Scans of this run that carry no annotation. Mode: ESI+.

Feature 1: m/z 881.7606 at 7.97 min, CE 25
881.7532 81
639.4949 2
625.5158 5
621.4883 30
603.5359 2
599.5038 19
580.5427 3
579.5377 4
577.5195 5
526.3291 2
313.2745 7
283.0199 100
265.0098 2
203.0533 2
97.9700 3
95.0862 3

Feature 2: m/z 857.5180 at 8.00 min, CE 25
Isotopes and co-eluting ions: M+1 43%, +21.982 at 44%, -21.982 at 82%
857.5142 21
597.4879 8
575.5052 19
283.0199 100
265.0093 2
185.0781 3
184.0741 30
86.0971 2

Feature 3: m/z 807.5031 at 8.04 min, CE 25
720.4642 3
622.4923 18
621.4867 2
600.5102 7
313.2741 2
209.0027 6
207.9990 61
185.0775 13
184.0741 100
125.0004 3
120.9669 8
110.0218 2
86.0973 5

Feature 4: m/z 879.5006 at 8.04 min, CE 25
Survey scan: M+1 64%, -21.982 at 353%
879.4960 90
623.5027 2
623.2614 3
605.5480 10
604.5423 5
579.5305 13
578.5230 8
577.5213 7
575.5029 2
461.2082 3
305.0016 6
286.9912 100
268.9812 3

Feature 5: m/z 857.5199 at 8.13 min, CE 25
811.4760 3
597.4859 2
575.5057 4
503.3360 3
502.3329 2
283.0201 19
185.0776 9
184.0742 100
125.0006 4
86.0974 7

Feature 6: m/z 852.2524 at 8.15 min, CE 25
778.5350 27
669.4883 30
595.4763 32
578.5297 32
575.5076 44
371.1014 21
361.0265 35
360.0319 26
359.0293 45
357.0680 64
356.0722 54
355.0713 100
299.0616 44
285.0103 27
184.0737 53
146.9822 36
91.0582 20
86.0973 19

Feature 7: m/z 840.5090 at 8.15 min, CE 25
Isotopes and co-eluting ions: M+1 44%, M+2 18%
840.5089 100
794.5030 59
781.4634 10
780.5440 6
735.4338 21
657.4886 17
586.2841 40
573.4890 32
560.2692 13
527.2092 8
502.3314 51
476.3157 37
417.2431 4
286.0386 6
268.0271 8
184.0738 11
146.9825 12
86.0975 26

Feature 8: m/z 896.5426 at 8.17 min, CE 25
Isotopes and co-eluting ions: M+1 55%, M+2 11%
828.5544 89
769.4813 55
645.4879 100
623.5068 6
526.3326 3
502.3307 2
489.2401 2
337.2758 3
146.9824 25
86.0973 13

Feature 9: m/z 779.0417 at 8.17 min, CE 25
719.4646 56
595.4714 100
573.4897 27
465.2386 4
146.9823 74
86.0973 21
81.0709 2

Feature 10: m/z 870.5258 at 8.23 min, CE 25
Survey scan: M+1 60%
802.5385 99
743.4651 63
619.4724 100
597.4906 9
588.2037 3
573.4888 2
524.3121 3
487.2251 2
313.2746 4
230.0053 2
184.0748 3
146.9823 23
86.0975 16

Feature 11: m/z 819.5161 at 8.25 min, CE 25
760.4419 9
185.0774 11
184.0740 100
162.9564 6
125.0003 3
86.0973 8

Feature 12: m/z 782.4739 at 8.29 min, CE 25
782.4667 43
528.2474 4
463.2232 3
186.0784 6
185.0775 18
184.0741 100
167.9801 3
125.0005 3
86.0973 6

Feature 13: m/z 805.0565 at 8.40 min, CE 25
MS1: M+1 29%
745.4802 50
621.4873 100
599.5058 23
465.2393 5
184.0742 3
146.9823 67
95.0864 2
86.0973 21
81.0707 2

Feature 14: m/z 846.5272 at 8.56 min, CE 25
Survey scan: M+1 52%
778.5386 100
719.4654 57
595.4722 88
573.4903 12
500.3160 3
463.2241 3
313.2761 2
146.9823 31
86.0974 14

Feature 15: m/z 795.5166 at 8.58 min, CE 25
795.5282 8
736.4423 11
185.0776 12
184.0741 100
162.9564 10
125.0007 2
86.0974 8

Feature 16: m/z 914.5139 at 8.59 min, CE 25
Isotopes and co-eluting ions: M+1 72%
778.5385 100
719.4653 53
595.4720 81
573.4890 11
463.2311 3
425.2657 2
320.2276 2
314.0356 5
146.9826 30
86.0974 14

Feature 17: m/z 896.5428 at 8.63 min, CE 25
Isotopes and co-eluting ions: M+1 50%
828.5548 80
769.4813 59
645.4882 100
623.5069 10
550.3348 3
513.2418 2
146.9824 21
92.0580 2
86.0974 13

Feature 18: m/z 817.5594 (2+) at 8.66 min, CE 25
1084.7823 7
828.5517 44
817.5538 6
806.5746 20
805.5504 4
804.5522 5
770.4789 5
769.4797 29
646.4933 7
645.4889 40
623.5049 9
622.4888 5
621.4883 6
550.3311 51
478.3317 24
184.0742 100
146.9825 14
86.0974 16

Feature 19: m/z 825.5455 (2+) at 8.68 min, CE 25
1173.7657 9
1172.7637 14
1101.7671 9
1100.7606 19
968.5140 12
916.5206 12
844.5209 31
825.5464 40
785.4476 13
697.9274 13
697.4263 24
623.5068 29
551.3362 16
550.3325 99
479.3351 15
478.3312 100
367.1958 13
86.0974 25

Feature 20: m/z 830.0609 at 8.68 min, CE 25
770.4841 49
769.4810 5
647.4933 2
646.4910 100
645.4882 16
624.5097 12
146.9824 32
86.0974 16

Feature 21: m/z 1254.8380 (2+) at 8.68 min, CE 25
1681.1145 8
1680.1055 12
875.5521 6
874.5467 24
829.5580 24
828.5526 100
770.4848 11
769.4804 56
646.4932 16
645.4889 77
623.5056 13
618.3109 7
550.3317 42
478.3311 21
198.0907 8
184.0744 13
146.9826 16
86.0974 24

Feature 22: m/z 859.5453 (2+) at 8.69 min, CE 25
890.5255 100
844.5183 36
828.5555 66
785.4425 10
769.4800 54
645.4891 80
634.2822 20
623.5043 20
562.2827 5
550.3314 21
478.7538 4
478.3322 31
313.7724 3
286.0379 4
184.0741 30
146.9825 13
98.9450 3
86.0973 16

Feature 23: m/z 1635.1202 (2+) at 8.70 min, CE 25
1635.1254 4
829.5573 27
828.5538 100
820.5891 3
770.4841 14
769.4804 59
646.4911 16
645.4875 73
623.5062 6
198.0898 5
146.9824 12
92.0588 4
86.0973 16
85.4953 2

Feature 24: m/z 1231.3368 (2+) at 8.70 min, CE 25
1634.1243 3
1231.3412 2
829.5575 22
828.5543 100
770.4844 12
769.4809 64
646.4912 16
645.4878 86
623.5063 8
513.2386 2
198.0900 3
146.9824 15
92.0580 3
86.0974 14

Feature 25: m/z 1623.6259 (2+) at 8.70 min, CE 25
1623.6174 26
1220.8365 32
1220.3357 47
1092.7246 11
1092.2229 17
829.5560 26
828.5521 87
820.5889 15
806.5735 28
769.4807 41
646.4915 12
645.4888 44
623.5052 17
550.3315 100
478.3312 50
198.0898 59
184.0742 100
86.0974 44

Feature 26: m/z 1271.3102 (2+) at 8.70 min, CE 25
1713.0605 13
907.4981 12
906.4984 20
860.4933 17
829.5579 45
828.5547 94
770.4839 30
769.4811 66
646.4919 44
645.4880 100
623.5069 16
551.3359 13
550.3325 43
478.3310 23
198.0896 9
184.0744 13
146.9824 25
86.0974 34

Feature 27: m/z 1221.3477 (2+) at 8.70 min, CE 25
1221.3345 14
1092.7189 6
830.5625 4
829.5554 20
828.5530 35
807.5757 11
806.5714 20
770.4841 12
769.4803 22
646.4913 15
645.4882 28
623.5045 5
551.3350 7
550.3312 26
478.3311 13
184.0741 100
146.9822 9
86.0974 17

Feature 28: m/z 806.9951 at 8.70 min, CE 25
184.0741 100
125.0005 3
86.0974 5

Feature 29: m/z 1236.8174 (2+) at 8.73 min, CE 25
1236.8135 100
925.0638 15
860.4919 16
829.5530 9
828.5518 27
806.5671 9
769.4739 17
728.2434 13
645.4924 21
623.5060 17
551.3325 15
550.3316 90
479.3333 9
478.3318 43
198.0899 9
184.0741 49
104.1077 17
86.0975 44

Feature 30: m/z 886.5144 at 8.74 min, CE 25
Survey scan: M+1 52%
836.5184 2
829.5459 2
828.5547 93
770.4766 3
769.4807 63
646.4890 5
645.4885 100
626.5285 2
623.5038 9
551.3350 3
550.3317 4
478.3313 3
227.9325 2
184.0743 5
146.9824 20
92.0592 3
86.0973 16

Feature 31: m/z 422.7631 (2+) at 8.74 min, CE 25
639.8152 2
596.9700 2
550.3280 3
478.3312 87
419.2559 8
408.2216 2
393.2010 2
368.1962 2
367.1960 100
301.5473 2
294.6417 3
228.9062 3
86.0973 7

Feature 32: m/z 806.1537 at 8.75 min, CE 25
690.2079 6
251.3566 5
200.5203 5
199.8428 6
184.0739 100
87.6346 6

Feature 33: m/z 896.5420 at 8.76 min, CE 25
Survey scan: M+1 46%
828.5546 89
769.4809 63
645.4880 100
623.5063 16
550.3294 3
513.2387 2
146.9824 20
92.0579 2
86.0974 13

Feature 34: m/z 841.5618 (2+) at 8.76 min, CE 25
854.5701 71
854.3842 4
828.5552 74
795.4972 62
769.4794 68
671.5042 91
649.5195 7
645.4879 100
623.5059 9
599.4991 4
550.3273 6
513.2406 6
301.5387 8
184.0741 9
146.9824 38
125.0983 2
94.9495 3
86.0974 26

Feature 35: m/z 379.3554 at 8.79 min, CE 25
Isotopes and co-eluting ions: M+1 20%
379.3557 100
323.2948 1
228.7174 2
94.8415 1
94.8358 2

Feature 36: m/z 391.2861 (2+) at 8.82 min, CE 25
229.9471 4
208.9112 3
167.0348 22
149.0241 100
91.0430 2

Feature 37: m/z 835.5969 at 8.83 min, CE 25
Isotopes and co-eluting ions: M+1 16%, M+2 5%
835.6012 8
186.0785 18
185.0775 31
184.0741 100
125.0005 4
86.0974 6

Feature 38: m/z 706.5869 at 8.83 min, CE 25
186.0786 5
185.0775 5
184.0741 100
86.0974 3

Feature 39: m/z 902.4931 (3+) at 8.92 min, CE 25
902.4930 100
815.4612 45
754.5419 3
628.5422 4
618.2189 4
604.5406 19
603.5375 33
602.5253 41
601.5223 20
599.5060 5
578.5274 4
577.5212 3
509.2067 2
465.2366 4
339.2921 3
301.5364 3
265.2535 3
100.2738 3

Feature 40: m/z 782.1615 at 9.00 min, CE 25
418.7661 4
228.9038 5
184.0741 100
168.0308 3

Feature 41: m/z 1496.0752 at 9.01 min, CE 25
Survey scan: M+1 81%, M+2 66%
732.5569 29
184.0742 100
86.0974 2

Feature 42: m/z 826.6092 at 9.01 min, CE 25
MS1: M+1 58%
782.5758 11
552.5063 5
551.5056 3
391.1608 3
184.0741 100
125.0009 3
86.0973 3

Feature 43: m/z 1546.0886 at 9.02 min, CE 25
782.5721 28
184.0741 100
86.0974 2

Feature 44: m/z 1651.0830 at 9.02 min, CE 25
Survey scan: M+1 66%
764.5278 2
623.5059 100
313.2747 3
95.0864 2

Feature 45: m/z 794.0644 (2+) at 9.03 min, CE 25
805.5562 7
804.5534 22
783.5693 3
782.5700 11
746.4817 4
745.4796 13
652.5315 21
624.5040 6
622.4896 5
621.4886 24
599.5062 3
527.3356 3
526.3315 18
478.3315 8
185.0778 5
184.0742 100
146.9822 7
86.0973 10

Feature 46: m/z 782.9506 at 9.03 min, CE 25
184.0740 100
125.0005 2
86.0973 4

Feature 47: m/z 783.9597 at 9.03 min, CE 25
185.0774 12
184.0741 100
125.0006 2
86.0974 4

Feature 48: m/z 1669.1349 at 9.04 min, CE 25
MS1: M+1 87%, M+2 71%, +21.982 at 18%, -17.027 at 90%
782.5721 22
184.0740 100
86.0973 3

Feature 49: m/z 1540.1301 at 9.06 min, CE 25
1540.1377 4
782.5723 12
758.5727 12
184.0741 100
86.0974 3

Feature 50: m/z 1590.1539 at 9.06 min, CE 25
808.5875 8
782.5716 8
198.0897 2
185.0770 2
184.0738 100
86.0973 5

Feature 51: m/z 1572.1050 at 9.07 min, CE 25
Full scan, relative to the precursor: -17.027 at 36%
808.5925 7
783.5765 3
782.5723 13
185.0774 2
184.0741 100
86.0974 3

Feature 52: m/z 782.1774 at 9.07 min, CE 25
568.2023 5
382.9009 5
300.7300 5
184.0740 100
168.8756 4
144.8771 4
86.0973 9

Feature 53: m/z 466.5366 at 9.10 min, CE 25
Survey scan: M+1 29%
466.5364 100
116.6289 1

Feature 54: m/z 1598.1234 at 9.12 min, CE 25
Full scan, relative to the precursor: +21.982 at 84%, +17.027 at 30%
809.5956 5
808.5909 19
185.0774 3
184.0741 100
125.0005 2
86.0974 4

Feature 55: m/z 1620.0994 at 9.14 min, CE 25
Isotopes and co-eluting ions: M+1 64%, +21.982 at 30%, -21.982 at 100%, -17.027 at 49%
831.5757 3
830.5702 36
811.5986 3
810.5954 6
809.5945 6
808.6024 4
771.4968 19
648.5075 3
647.5040 35
625.5238 3
621.4880 2
526.3292 3
198.0905 3
186.0788 4
185.0776 13
184.0741 100
146.9825 10
86.0973 13

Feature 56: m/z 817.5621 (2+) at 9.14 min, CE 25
956.5833 3
830.5693 49
804.5532 46
771.4961 34
758.5707 27
745.4843 26
676.5375 6
647.5031 46
641.5066 4
621.4876 55
599.5052 3
526.3272 4
502.3377 3
476.0362 4
382.1707 4
184.0741 100
146.9820 20
86.0973 17

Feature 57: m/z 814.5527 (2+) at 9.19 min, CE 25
629.5438 100
628.5410 18
627.5373 11
375.2744 2
343.3125 11
342.3096 23
341.3060 18
204.1836 2
203.1803 4
119.0863 2
109.1022 2
95.0864 4
91.0550 2
81.0708 3

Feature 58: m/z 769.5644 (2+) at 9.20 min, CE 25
1036.7740 6
780.5533 42
758.5723 20
721.4801 21
600.5103 9
597.4883 22
580.5293 5
579.5255 2
575.5047 9
502.3312 34
478.3317 10
313.2752 2
184.0741 100
170.0579 2
146.9825 14
98.2591 2
86.0974 10

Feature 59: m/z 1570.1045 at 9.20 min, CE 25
842.5245 2
780.5538 6
758.5724 19
721.4816 3
597.4877 5
575.5054 2
502.3329 2
198.0898 2
185.0776 4
184.0741 100
146.9823 3
86.0974 6

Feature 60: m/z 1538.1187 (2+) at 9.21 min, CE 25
1538.1180 17
780.5537 100
772.5878 3
721.4805 38
597.4876 33
575.5053 6
198.0898 4
146.9824 12
86.7255 3
86.0973 9

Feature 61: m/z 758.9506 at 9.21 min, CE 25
184.0741 100
125.0006 2
86.0974 5

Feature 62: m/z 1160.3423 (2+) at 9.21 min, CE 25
1539.1207 5
1538.1301 3
782.5620 5
781.5577 48
780.5541 100
722.4843 21
721.4808 45
598.4913 21
597.4877 54
576.5093 5
575.5056 12
465.2404 2
198.0897 3
184.0743 3
146.9824 35
86.7255 3
86.0974 15

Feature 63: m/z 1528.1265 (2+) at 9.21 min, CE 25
1528.1168 22
1149.3273 12
1148.8391 29
1148.3486 19
781.5543 17
780.5515 52
772.5887 11
759.5753 10
758.5724 26
721.4802 18
597.4881 17
575.5058 14
503.3345 12
502.3310 69
478.3311 26
198.0898 39
184.0741 100
86.0973 27

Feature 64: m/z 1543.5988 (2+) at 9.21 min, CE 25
1543.5989 8
1164.8057 7
1164.3182 11
1163.8533 2
812.4918 2
785.5917 9
784.5872 9
759.5754 9
758.5726 10
575.5054 3
502.3310 11
478.3310 5
198.0898 9
185.0774 7
184.0741 100
104.1078 3
86.0973 7

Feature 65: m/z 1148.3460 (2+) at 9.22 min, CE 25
1516.1300 4
1148.3456 10
1020.7197 3
1020.2194 4
781.5570 10
780.5534 46
759.5765 6
758.5725 26
722.4831 4
721.4805 21
598.4903 4
597.4873 22
575.5052 7
502.3307 17
478.3311 6
184.0741 100
146.9824 13
86.0973 11

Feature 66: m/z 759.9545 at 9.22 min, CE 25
185.0774 14
184.0741 100
125.0005 2
86.0974 4

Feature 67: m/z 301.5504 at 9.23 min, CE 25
294.0244 97
234.1923 94
170.0824 100
130.1280 89
112.1356 82
79.0131 88

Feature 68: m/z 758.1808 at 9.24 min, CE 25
184.0741 100
125.0005 2
86.0972 3

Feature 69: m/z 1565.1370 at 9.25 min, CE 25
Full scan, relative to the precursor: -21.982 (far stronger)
807.5728 20
806.5698 89
781.5571 24
780.5540 94
758.5728 9
747.4959 42
722.4850 12
721.4808 47
624.5077 12
623.5037 61
601.5211 13
598.4910 15
597.4877 70
575.5049 19
198.0898 15
184.0741 100
146.9824 82
86.0973 46

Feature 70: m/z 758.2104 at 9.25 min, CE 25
184.0741 100
125.0006 2
86.0972 4

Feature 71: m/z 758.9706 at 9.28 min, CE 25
184.0740 100
125.0005 2
86.0973 4

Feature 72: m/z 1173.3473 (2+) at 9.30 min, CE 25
807.5727 24
806.5702 49
782.5652 6
781.5584 50
780.5546 100
748.5004 11
747.4968 22
722.4848 21
721.4808 48
624.5070 11
623.5042 27
601.5194 6
598.4910 21
597.4880 52
575.5052 12
184.0742 10
146.9824 52
86.0973 22

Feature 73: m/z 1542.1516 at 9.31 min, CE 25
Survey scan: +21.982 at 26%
1542.1456 4
784.5920 11
780.5541 4
758.5725 11
597.4881 3
198.0898 2
184.0741 100
146.9823 2
86.0974 4

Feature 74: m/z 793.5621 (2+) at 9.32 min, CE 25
807.5739 29
806.5707 84
781.5566 27
780.5543 92
748.5013 14
747.4967 50
722.4874 16
721.4802 56
624.5060 20
623.5043 72
604.5405 22
601.5208 16
598.4913 20
597.4879 70
575.5038 16
184.0742 98
146.9824 100
86.0973 34

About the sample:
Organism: Mus musculus
MS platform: Thermo Q Exactive Plus Orbitrap
Sample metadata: material: liver; time: 16 weeks; genotype: wild type; method: positive mode, reversed phase C18; treatment: normal diet; chromatography: Reversed phase; ACQUITY UPLC CSH C18 (100 x 2.1mm,1.7um)
Project: Lipidomics study on the effect of LBP protein on hepatic lipid composition in mice
